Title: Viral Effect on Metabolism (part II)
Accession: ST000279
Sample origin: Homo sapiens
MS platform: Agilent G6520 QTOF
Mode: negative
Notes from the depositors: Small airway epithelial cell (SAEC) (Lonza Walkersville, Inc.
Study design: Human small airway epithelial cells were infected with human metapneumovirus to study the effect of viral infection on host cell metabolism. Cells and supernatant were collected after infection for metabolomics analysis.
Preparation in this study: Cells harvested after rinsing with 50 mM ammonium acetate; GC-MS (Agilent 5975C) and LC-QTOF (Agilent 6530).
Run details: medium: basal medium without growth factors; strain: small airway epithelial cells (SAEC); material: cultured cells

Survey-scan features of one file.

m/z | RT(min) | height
420.250 | 12.18 | 1.5e3
210.916 | 12.20 | 1.6e3
530.293 | 12.20 | 1.5e3
574.307 | 12.20 | 1.2e3
450.310 | 12.22 | 1.8e3
531.293 | 12.22 | 1.7e3
603.347 | 12.23 | 1.5e3
505.270 | 12.23 | 1.5e3
500.273 | 12.23 | 1.3e3
511.311 | 12.25 | 2.4e3
502.253 | 12.25 | 2.2e3
195.038 | 12.25 | 1.7e3
248.052 | 12.25 | 1.7e3
518.294 | 12.25 | 1.3e3
516.286 | 12.27 | 1.9e3
665.339 | 12.27 | 1.6e3
485.276 | 12.27 | 1.2e3
543.300 | 12.28 | 1.9e3
309.083 | 12.28 | 1.4e3
318.264 | 12.28 | 1.2e3
446.263 | 12.30 | 1.7e3
564.343 | 12.30 | 1.6e3
545.292 | 12.30 | 1.5e3
650.419 | 12.30 | 1.4e3
500.263 | 12.30 | 1.3e3
267.148 | 12.30 | 1.2e3
263.104 | 12.32 | 1.8e3
406.247 | 12.32 | 1.6e3
307.017 | 12.32 | 1.5e3
276.051 | 12.32 | 1.5e3
471.265 | 12.33 | 2.2e3
444.248 | 12.33 | 2.1e3
263.044 | 12.33 | 2.0e3
494.291 | 12.33 | 1.8e3
490.288 | 12.33 | 1.7e3
756.460 | 12.33 | 1.2e3
383.118 | 12.33 | 1.2e3
477.313 | 12.35 | 1.7e3
544.301 | 12.35 | 1.4e3
519.295 | 12.35 | 1.2e3
638.348 | 12.35 | 1.2e3
538.326 | 12.37 | 1.7e3
261.058 | 12.37 | 1.5e3
563.350 | 12.37 | 1.5e3
431.178 | 12.37 | 1.4e3
773.468 | 12.37 | 1.4e3
625.393 | 12.38 | 1.9e3
531.285 | 12.38 | 1.7e3
540.312 | 12.38 | 1.4e3
431.273 | 12.38 | 1.3e3
280.986 | 12.40 | 2.0e3
565.322 | 12.40 | 1.6e3
369.101 | 12.40 | 1.5e3
316.064 | 12.40 | 1.3e3
474.269 | 12.42 | 2.2e3
445.275 | 12.42 | 2.1e3
446.259 | 12.42 | 2.1e3
327.016 | 12.42 | 2.0e3
436.281 | 12.42 | 1.4e3
494.285 | 12.42 | 1.4e3
617.355 | 12.42 | 1.2e3
518.292 | 12.43 | 1.3e3
462.275 | 12.45 | 1.9e3
504.275 | 12.45 | 1.4e3
468.256 | 12.45 | 1.4e3
294.180 | 12.45 | 1.2e3
500.274 | 12.45 | 1.1e3
174.958 | 12.47 | 2.5e3
306.154 | 12.47 | 1.2e3
287.045 | 12.47 | 1.2e3
477.318 | 12.48 | 1.6e3
325.190 | 12.48 | 1.2e3
555.303 | 12.48 | 1.2e3
287.230 | 12.50 | 1.6e3
464.289 | 12.50 | 1.3e3
450.305 | 12.52 | 2.0e3
664.352 | 12.52 | 1.6e3
377.191 | 12.52 | 1.3e3
375.187 | 12.52 | 1.2e3
637.349 | 12.53 | 2.3e3
537.331 | 12.53 | 1.6e3
665.337 | 12.55 | 1.5e3
431.269 | 12.55 | 1.4e3
235.044 | 12.55 | 1.3e3
429.263 | 12.57 | 1.4e3
556.323 | 12.57 | 1.3e3
390.131 | 12.57 | 1.2e3
543.296 | 12.58 | 1.4e3
460.298 | 12.60 | 2.4e3
531.295 | 12.60 | 1.5e3
430.251 | 12.60 | 1.5e3
590.351 | 12.62 | 1.2e3
593.338 | 12.62 | 1.2e3
259.225 | 12.62 | 1.1e3
217.103 | 12.63 | 1.3e3
267.146 | 12.63 | 1.3e3
367.066 | 12.63 | 1.2e3
529.288 | 12.65 | 2.1e3
255.024 | 12.65 | 1.9e3
263.100 | 12.65 | 1.7e3
